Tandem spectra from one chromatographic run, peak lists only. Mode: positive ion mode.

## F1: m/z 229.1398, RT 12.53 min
x <- c(229.1410, 186.9830, 163.9675, 213.1496, 130.0892, 182.9693, 176.0975, 184.8847, 220.8778, 187.1267, 119.9728, 173.1127, 227.1257, 114.0907, 224.0088, 193.1578, 147.9398)
intensity <- c(100, 9, 8, 8, 7, 7, 7, 6, 6, 6, 6, 5, 5, 5, 5, 4, 4)

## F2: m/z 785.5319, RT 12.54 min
x <- c(184.0734, 195.0016, 785.5327, 783.5115, 617.5490, 591.5364, 589.5206, 614.5132, 592.5320, 782.5593, 125.0012, 196.0069, 613.5162, 185.0786, 618.5517, 593.5347, 530.2923, 563.5002, 590.5534, 83.0878, 762.0380, 594.5302, 770.8769, 222.0138, 302.9748, 191.1877, 192.9697, 194.9607, 277.2519, 87.0588, 239.2412, 782.6428, 173.1313, 279.2681, 460.2792, 783.4143)
intensity <- c(100, 94, 90, 29, 12, 10, 7, 7, 7, 6, 5, 4, 4, 4, 4, 4, 4, 3, 3, 3, 3, 3, 3, 2, 2, 2, 2, 2, 2, 2, 2, 2, 2, 2, 2, 2)

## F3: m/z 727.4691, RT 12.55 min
x <- c(727.4754, 724.9954, 725.4952, 184.0738, 704.4777, 87.0434, 195.0015, 535.4744, 203.1284, 685.4282, 704.9892, 723.6633, 588.5444, 724.5370, 690.4624, 139.0712, 255.1671, 545.3886, 719.3887, 724.4293, 297.0954, 602.4949, 713.5031, 531.3210, 188.9999, 277.9952, 583.7139, 585.7112, 637.5796, 646.4949, 81.0306, 339.2890, 686.4547, 393.2658, 417.2419, 705.4787)
intensity <- c(100, 30, 19, 19, 11, 11, 10, 9, 7, 7, 5, 5, 4, 4, 4, 4, 3, 3, 3, 3, 3, 3, 3, 3, 3, 3, 3, 3, 3, 3, 3, 3, 3, 3, 3, 2)

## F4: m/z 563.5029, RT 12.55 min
x <- c(563.5030, 310.3084, 560.5920, 561.6190, 560.5137, 561.4029, 284.2963, 324.3159, 438.6886, 320.2882, 295.2633, 561.3416, 149.1161, 177.1622, 239.2420, 561.1323, 208.9140, 251.2402, 406.1682, 457.2157, 464.6761, 90.0904, 95.0861, 125.1289, 156.1307, 421.0284, 560.3445, 238.9047, 561.7091, 449.4031, 136.1213, 560.4375, 561.2670, 281.2948, 317.1753, 487.1306)
intensity <- c(100, 8, 7, 7, 6, 6, 6, 6, 6, 6, 5, 5, 5, 5, 5, 5, 5, 5, 5, 5, 5, 5, 5, 5, 5, 5, 5, 4, 4, 4, 4, 4, 4, 4, 4, 4)

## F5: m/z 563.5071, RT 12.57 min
x <- c(563.4996, 95.0841, 561.3228, 282.2795, 560.6003, 561.3816, 375.6758, 251.2379, 400.7443, 310.3149, 411.2667, 83.0787, 85.1001, 561.1436, 176.0655, 123.1128, 281.2903, 474.5314, 561.5787, 153.1612, 365.1569, 559.4484, 561.2200, 527.3795, 80.9429, 127.1154, 163.1450, 345.1570, 405.2674, 456.6906, 546.2621, 326.8795, 457.2982, 170.0769, 113.1362, 311.2316)
intensity <- c(100, 18, 16, 14, 12, 11, 9, 8, 8, 8, 8, 8, 8, 8, 7, 7, 7, 7, 7, 7, 7, 6, 6, 6, 6, 6, 6, 6, 6, 6, 6, 6, 6, 6, 5, 5)

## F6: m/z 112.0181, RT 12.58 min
x <- c(97.0101, 88.0039, 98.0056, 89.0015, 107.0114, 109.0170, 79.0002, 100.0110, 97.0620, 106.0068, 79.9958, 110.0150, 110.1155)
intensity <- c(100, 95, 49, 41, 30, 28, 26, 22, 16, 13, 12, 11, 10)

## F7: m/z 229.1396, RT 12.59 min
x <- c(229.1421, 145.9541, 157.1244, 115.9633, 130.0858, 212.1622, 121.9700, 162.9050, 163.9632, 142.9904, 186.0454, 80.9468, 184.8856, 205.9956)
intensity <- c(100, 9, 6, 6, 6, 5, 4, 4, 4, 4, 4, 4, 3, 3)

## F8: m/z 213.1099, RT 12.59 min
x <- c(213.1137, 130.0861, 97.1045, 145.0410, 111.0784, 80.9480, 168.9534)
intensity <- c(100, 50, 8, 8, 7, 6, 5)

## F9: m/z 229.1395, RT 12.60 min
x <- c(229.1408, 163.9667, 184.8907, 130.0844, 145.9567, 221.1179, 82.9419, 181.9580, 219.1437, 146.9598, 148.0892, 164.9620, 173.0800, 188.9799)
intensity <- c(100, 13, 9, 8, 6, 6, 6, 6, 5, 4, 4, 4, 3, 3)

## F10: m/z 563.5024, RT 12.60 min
x <- c(563.5044, 561.3196, 560.3817, 239.2446, 310.3102, 252.1951, 151.1512, 560.5222, 152.1177, 135.1134, 81.0685, 149.1358, 207.1365, 282.2818, 352.7108, 252.8789, 311.2926, 381.7916, 470.7383, 560.6117, 94.0648, 127.1115, 363.0014, 500.1666, 518.0942, 112.1214, 361.7945, 415.1466, 474.1412, 561.3948, 251.0356, 251.2298, 297.3331, 561.4785, 125.1311, 335.1471)
intensity <- c(100, 13, 13, 12, 10, 10, 9, 8, 8, 7, 7, 7, 7, 6, 6, 6, 6, 6, 6, 6, 5, 5, 5, 5, 5, 5, 5, 5, 5, 5, 5, 5, 5, 5, 5, 5)

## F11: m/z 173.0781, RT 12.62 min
x <- c(173.0774, 130.0632, 132.0013, 127.0727, 151.9407, 133.9280)
intensity <- c(100, 28, 9, 7, 6, 4)

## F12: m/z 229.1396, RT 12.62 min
x <- c(229.1386, 119.9738, 129.9688, 187.9457, 146.9547, 187.9839, 173.1071, 187.0999, 148.0859, 189.1146, 149.0682, 121.9673, 198.9279, 207.0259, 212.8053, 130.9599, 186.9782, 184.8819, 165.1029, 193.8783)
intensity <- c(100, 9, 8, 6, 6, 6, 6, 5, 5, 5, 4, 4, 4, 4, 4, 4, 4, 3, 3, 3)

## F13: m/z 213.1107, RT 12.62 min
x <- c(213.1099, 130.0812, 85.1031, 182.0754, 129.0496, 145.0529, 123.1148, 186.1106, 116.0454, 100.1116, 146.0588, 170.1915, 184.0245, 112.0818, 153.1669, 149.9895, 195.8862)
intensity <- c(100, 33, 12, 12, 11, 11, 10, 10, 9, 8, 7, 7, 7, 6, 6, 5, 5)

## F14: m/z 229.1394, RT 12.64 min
x <- c(211.1317, 163.9624, 136.0388, 80.9484, 186.9807, 155.1238, 159.9520, 145.0992, 181.9672, 97.1001, 187.0870, 147.9523, 171.0840, 148.0847, 168.0710, 199.1001, 119.9734, 184.8901, 190.9870, 219.9851, 204.9890, 187.0514, 182.8955)
intensity <- c(100, 61, 57, 54, 49, 47, 45, 43, 43, 42, 39, 37, 34, 33, 33, 32, 30, 30, 30, 30, 26, 25, 21)

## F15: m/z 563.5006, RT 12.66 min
x <- c(563.5068, 561.3521, 561.3905, 560.3848, 561.3198, 327.3500, 561.4980, 240.2428, 561.6099, 416.9300, 133.0807, 216.8879, 560.5178, 221.9896, 97.1003, 279.1481, 557.3500, 282.2734, 270.3147, 135.1129, 143.1431, 147.1163, 225.0418, 261.9366, 398.7614, 446.1287, 96.0873, 127.0300, 127.1453, 310.3097, 503.1697, 112.0818, 249.1127, 311.1850, 339.8960, 121.0560)
intensity <- c(100, 20, 17, 15, 15, 12, 12, 11, 11, 11, 10, 10, 10, 8, 7, 7, 7, 7, 6, 6, 6, 6, 6, 6, 6, 6, 6, 6, 6, 6, 6, 5, 5, 5, 5, 5)

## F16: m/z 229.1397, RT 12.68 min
x <- c(229.1404, 211.1268, 188.9084, 157.1181, 165.9570, 181.9829, 158.0078, 163.9656, 121.9755, 119.9750, 130.0764, 108.0420, 90.9740, 147.9579, 149.0690, 184.8851, 158.9620, 189.8903, 115.9651)
intensity <- c(100, 13, 12, 7, 7, 7, 6, 6, 5, 5, 5, 4, 4, 4, 4, 4, 3, 3, 2)

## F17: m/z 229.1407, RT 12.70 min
x <- c(229.1421, 189.1125, 186.9778, 130.0885, 184.8872, 154.1466, 91.9828, 165.9632, 171.1001, 97.1009, 211.1689, 146.0172, 119.9732, 142.9912, 141.9839, 145.9538, 211.0944, 157.1226, 116.9642, 127.9827, 148.0821)
intensity <- c(100, 13, 9, 9, 9, 7, 7, 6, 5, 5, 5, 5, 4, 4, 4, 4, 4, 3, 3, 3, 3)

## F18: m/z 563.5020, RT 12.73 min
x <- c(563.5027, 310.3135, 561.3956, 109.1004, 367.8748, 560.3646, 282.2310, 282.2803, 272.1924, 561.3233, 515.3060, 293.2151, 161.0948, 251.2327, 479.6574, 81.0690, 157.0527, 325.3356, 561.2542, 299.3193, 309.3005, 95.0827, 111.0783, 219.0605, 526.0271, 561.5099, 137.1278, 137.1092, 233.2402, 279.1288, 205.1845, 283.2802, 311.3106, 337.1554, 470.2474, 101.0714)
intensity <- c(100, 21, 20, 12, 12, 11, 10, 10, 9, 9, 9, 9, 8, 8, 8, 8, 8, 8, 8, 7, 7, 7, 7, 7, 7, 7, 6, 6, 6, 6, 6, 6, 6, 6, 6, 6)

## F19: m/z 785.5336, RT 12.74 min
x <- c(785.5280, 195.0023, 184.0733, 783.5078, 592.5367, 617.5463, 593.5377, 591.5429, 613.5204, 589.5207, 782.5262, 185.0759, 783.1985, 782.4916, 593.5020, 590.5242, 750.4985, 563.4973, 601.5276, 781.4962, 192.9941, 611.5015, 426.8076, 196.0074, 222.0068, 318.1090, 658.2504, 747.3632, 614.5073, 83.0590, 197.0025, 279.2701, 194.9633, 422.1838, 507.2869, 95.0863)
intensity <- c(100, 71, 44, 21, 12, 9, 7, 6, 5, 4, 3, 3, 3, 3, 2, 2, 2, 2, 2, 2, 2, 2, 2, 2, 2, 2, 2, 2, 2, 2, 2, 2, 2, 2, 2, 2)

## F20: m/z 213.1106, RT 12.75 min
x <- c(213.1105, 130.0850, 137.1333, 172.0836, 195.1343, 180.0982, 171.1028, 211.1750, 106.0996)
intensity <- c(100, 34, 12, 10, 9, 9, 6, 6, 4)

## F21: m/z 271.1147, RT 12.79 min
x <- c(210.0745, 271.1147, 85.1002, 197.1025, 231.1632, 266.9495, 231.1115, 177.0866, 173.0919, 133.0836, 121.1005, 269.2144, 184.8836)
intensity <- c(100, 92, 77, 77, 72, 72, 64, 62, 56, 54, 49, 46, 31)

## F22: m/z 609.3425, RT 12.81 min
x <- c(609.3416, 606.6456, 254.2544, 607.3983, 195.0779, 284.6978, 607.3293, 498.3568, 255.0356, 268.2935, 369.2359, 402.7699, 365.1184, 107.9655, 359.1971, 157.1127, 606.5964, 175.1231, 173.1174, 466.5274, 261.0129, 287.1812, 369.0775, 582.9680, 606.2499, 607.5345, 163.0747, 180.8655, 351.1408, 527.0088, 607.3662, 264.8480, 588.5927, 606.2980, 292.2073, 356.3444)
intensity <- c(100, 17, 9, 8, 8, 7, 7, 7, 7, 7, 7, 7, 6, 6, 6, 6, 6, 5, 5, 5, 5, 5, 5, 5, 5, 5, 5, 5, 5, 5, 5, 4, 4, 4, 4, 4)

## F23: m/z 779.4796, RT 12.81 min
x <- c(779.4849, 591.5357, 198.9714, 693.9901, 184.0707, 195.0005, 592.5431, 603.5377, 589.5201, 604.5344, 223.0632, 736.0325, 371.1015, 590.5170, 199.9739, 445.1145, 239.2297, 216.9852, 279.2714, 285.0070, 437.2014, 775.8611, 467.2814, 501.2584, 597.4931, 302.7844, 241.0858, 446.1168, 605.5118, 297.9322, 301.2135, 276.2437, 425.3585, 643.5049, 255.1185, 447.1232)
intensity <- c(100, 67, 33, 27, 26, 20, 15, 15, 14, 13, 12, 11, 9, 8, 7, 7, 6, 6, 6, 6, 6, 6, 5, 5, 5, 5, 5, 5, 5, 5, 5, 4, 4, 4, 4, 4)

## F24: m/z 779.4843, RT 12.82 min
x <- c(779.4760, 198.9737, 693.9932, 591.5289, 195.0018, 589.5195, 592.5443, 184.0721, 603.5388, 216.9841, 590.5248, 355.0757, 604.5503, 176.9900, 371.1026, 301.1995, 121.1038, 737.0416, 372.1006, 223.0611, 259.2433, 341.0054, 299.0625, 777.4642, 159.7973, 285.0158, 198.9450, 512.2424, 278.9978, 362.1432, 563.4930, 775.4738, 285.0005, 490.6844, 297.0799, 504.1069)
intensity <- c(100, 44, 33, 31, 25, 21, 21, 21, 14, 11, 10, 9, 8, 8, 7, 6, 6, 6, 6, 6, 5, 5, 5, 5, 5, 5, 5, 5, 4, 4, 4, 4, 4, 4, 4, 4)

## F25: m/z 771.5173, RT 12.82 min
x <- c(184.0703, 195.0027, 771.5156, 768.5368, 603.5408, 629.5496, 577.5297, 768.5800, 769.5435, 124.9973, 578.5125, 124.0847, 185.0817, 145.0819, 522.5941, 265.2541, 477.3446, 546.9264, 769.5010, 769.6488, 299.0680, 342.3138, 480.0376, 630.5677, 339.2920, 343.7831, 767.3585, 757.5039, 146.9824, 627.5215, 95.0841, 111.0902, 503.0345, 162.9059, 355.0749, 443.3540)
intensity <- c(100, 95, 86, 28, 26, 22, 21, 20, 19, 15, 15, 14, 13, 12, 12, 12, 12, 12, 11, 11, 10, 10, 10, 10, 10, 10, 10, 9, 9, 9, 8, 8, 8, 8, 8, 8)

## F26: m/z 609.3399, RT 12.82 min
x <- c(609.3355, 606.6772, 606.6349, 607.3173, 200.1152, 267.1106, 607.4716, 605.4415, 446.7274, 607.5427, 281.1367, 546.7527, 340.8014, 350.7788, 593.4915, 157.0704, 592.6379, 386.7390, 238.1506, 327.3083, 344.7585, 522.5939, 550.6121, 273.0508, 420.7955, 570.9091, 607.6803, 341.1914, 381.3490, 428.3571, 440.7448, 540.3872, 574.5864, 89.0774, 602.5839, 200.0452)
intensity <- c(100, 11, 10, 10, 10, 10, 9, 9, 9, 8, 8, 7, 6, 6, 6, 6, 6, 6, 5, 5, 5, 5, 5, 5, 5, 5, 5, 5, 5, 5, 5, 5, 5, 4, 4, 4)

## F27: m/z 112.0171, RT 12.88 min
x <- c(97.0091, 88.0040, 98.0080, 110.0151, 89.0028, 109.0179, 107.0145, 106.0118, 91.0104, 101.0124, 100.0109, 78.9987, 112.0176, 97.0677, 97.0426, 80.9935, 108.9427, 95.8933, 97.1309)
intensity <- c(100, 51, 33, 30, 18, 18, 17, 16, 12, 12, 10, 8, 8, 7, 7, 6, 6, 4, 4)

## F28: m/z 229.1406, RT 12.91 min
x <- c(229.1412, 184.8902, 163.9621, 186.9787, 142.9914, 97.1019, 84.0461, 131.0607, 141.9799, 164.9677, 162.9998, 187.0536, 211.1213, 200.9729, 145.9545, 80.9470, 165.9632, 169.9854, 173.9259, 190.1210, 116.9754, 119.9755, 175.9527, 227.0535)
intensity <- c(100, 18, 11, 9, 7, 6, 5, 4, 4, 4, 4, 4, 3, 3, 3, 3, 3, 3, 3, 3, 3, 2, 2, 2)

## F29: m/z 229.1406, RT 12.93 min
x <- c(229.1418, 186.9807, 211.1217, 80.9502, 163.9616, 148.0822, 190.0961, 154.0526, 177.9194, 130.0802, 142.9920, 143.9789, 205.0306, 119.9740, 165.9591, 144.1001, 184.8786, 121.9728, 163.1073, 178.8456)
intensity <- c(100, 10, 8, 6, 5, 5, 5, 5, 5, 4, 4, 4, 4, 4, 3, 3, 3, 3, 3, 2)

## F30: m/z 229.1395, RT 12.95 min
x <- c(229.1391, 186.9799, 163.9666, 184.8887, 189.1145, 190.0956, 148.0848, 159.1058, 130.0862, 119.9751, 189.0928, 107.0733, 188.1216, 165.9549, 172.0600)
intensity <- c(100, 14, 10, 9, 9, 7, 6, 5, 5, 5, 5, 4, 4, 4, 3)

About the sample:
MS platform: maXis
Run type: blank
Data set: CalTech murine model autism study
Tags: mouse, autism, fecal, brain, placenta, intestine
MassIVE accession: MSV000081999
